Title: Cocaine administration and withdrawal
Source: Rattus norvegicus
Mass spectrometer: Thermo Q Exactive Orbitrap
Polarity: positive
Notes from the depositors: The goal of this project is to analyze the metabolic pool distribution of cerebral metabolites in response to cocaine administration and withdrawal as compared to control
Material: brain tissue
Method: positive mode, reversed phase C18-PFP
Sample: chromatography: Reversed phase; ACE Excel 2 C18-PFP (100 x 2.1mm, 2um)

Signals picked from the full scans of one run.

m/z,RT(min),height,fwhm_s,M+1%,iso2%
477.9,3.74,3.0e4,4,-,-
328.0,3.74,2.9e4,3,-,-
410.0,3.74,2.8e4,3,-,-
320.2,3.74,2.8e4,3,-,-
374.2,3.74,2.7e4,2,-,-
833.6,3.74,2.7e4,3,-,-
558.6,3.74,2.5e4,2,-,-
473.8,3.74,2.4e4,2,-,-
361.2,3.74,7.0e4,3,-,-
345.2,3.74,7.0e4,2,-,-
379.0,3.74,5.6e4,3,35,-
346.2,3.74,4.7e4,2,-,-
312.0,3.74,4.3e4,5,-,-
854.5,3.74,4.2e4,2,-,-
148.2,3.74,3.9e4,16,-,-
383.2,3.74,3.2e4,2,-,-
928.3,3.74,3.2e4,4,-,-
858.3,3.74,3.0e4,4,-,-
725.8,3.74,2.3e4,2,-,-
968.9,3.74,2.2e4,3,-,-
853.8,3.74,2.2e4,2,-,-
179.5,3.75,1.0e5,4,-,-
360.2,3.75,7.1e4,3,-,-
376.1,3.75,6.6e4,3,-,-
562.3,3.75,3.9e4,3,-,-
937.1,3.75,3.2e4,2,-,-
362.2,3.75,3.2e4,4,-,-
276.2,3.75,3.1e4,2,-,-
942.4,3.75,2.6e4,2,-,-
283.0,3.75,2.4e4,7,-,-
999.8,3.75,2.3e4,3,-,-
865.2,3.75,2.2e4,3,-,-
881.5,3.75,2.1e4,3,71,-
960.3,3.76,7.1e4,4,19,-
898.6,3.76,6.6e4,2,42,-
890.0,3.76,3.9e4,3,80,-
911.8,3.76,3.4e4,2,-,-
874.3,3.76,3.2e4,2,-,-
909.7,3.76,3.0e4,2,-,-
963.6,3.76,2.7e4,3,-,-
852.2,3.76,2.5e4,5,-,-
954.7,3.76,5.0e4,2,-,-
991.4,3.76,3.2e4,3,-,-
250.1,3.76,3.2e4,3,-,-
943.1,3.76,2.7e4,4,-,-
333.2,3.76,2.6e4,2,-,-
962.8,3.76,2.5e4,2,-,-
791.5,3.76,2.4e4,2,-,-
899.0,3.76,2.3e4,4,-,-
584.4,3.77,5.2e4,4,-,-
375.1,3.77,4.7e4,3,-,-
233.1,3.77,3.2e4,7,-,-
332.2,3.77,2.7e4,3,-,-
981.2,3.77,2.2e4,2,-,-
438.3,3.78,5.6e4,2,-,-
504.4,3.78,4.7e4,3,-,-
125.2,3.78,2.7e4,65,-,-
89.2,3.78,2.4e4,31,-,-
428.2,3.78,5.1e4,2,42,-
448.2,3.78,4.1e4,2,-,-
437.4,3.78,4.0e4,3,-,-
852.7,3.78,2.8e4,2,-,-
436.7,3.79,8.6e4,2,-,-
447.6,3.79,6.0e4,3,-,-
103.2,3.79,4.9e4,88,-,-
872.4,3.79,2.5e4,2,-,-
585.4,3.79,2.2e4,3,-,-
194.1,3.80,7.2e4,4,-,-
313.1,3.80,6.3e4,2,-,-
444.9,3.80,3.5e4,5,-,-
314.2,3.80,3.2e4,5,-,-
999.3,3.81,4.7e4,2,-,-
216.2,3.81,3.5e4,8,-,-
606.5,3.82,5.9e4,2,-,-
490.1,3.82,5.9e4,2,32,-
272.0,3.82,4.2e4,3,-,-
791.5,3.82,2.4e4,3,64,-
999.7,3.82,2.3e4,3,-,-
229.2,3.82,2.3e4,5,-,-
896.5,3.82,7.7e4,2,71,-
193.2,3.82,6.6e4,4,-,-
890.9,3.82,6.5e4,4,52,-
902.0,3.82,6.2e4,4,58,-
744.4,3.82,5.1e4,3,-,-
340.3,3.82,4.9e4,3,-,-
526.4,3.82,4.7e4,3,-,-
271.2,3.82,3.0e4,3,-,-
363.1,3.82,2.9e4,2,-,-
265.2,3.82,2.3e4,3,-,-
165.1,3.83,9.5e4,4,-,-
228.0,3.83,6.8e4,3,-,-
230.1,3.83,6.2e4,4,-,-
450.2,3.83,5.1e4,2,-,-
469.7,3.83,4.6e4,2,-,-
744.0,3.83,4.6e4,2,-,-
131.2,3.83,3.1e4,43,-,-
912.0,3.83,2.3e4,4,77,-
458.8,3.84,9.0e4,2,45,-
455.3,3.84,7.1e4,2,35,15
779.6,3.84,6.5e4,2,-,-
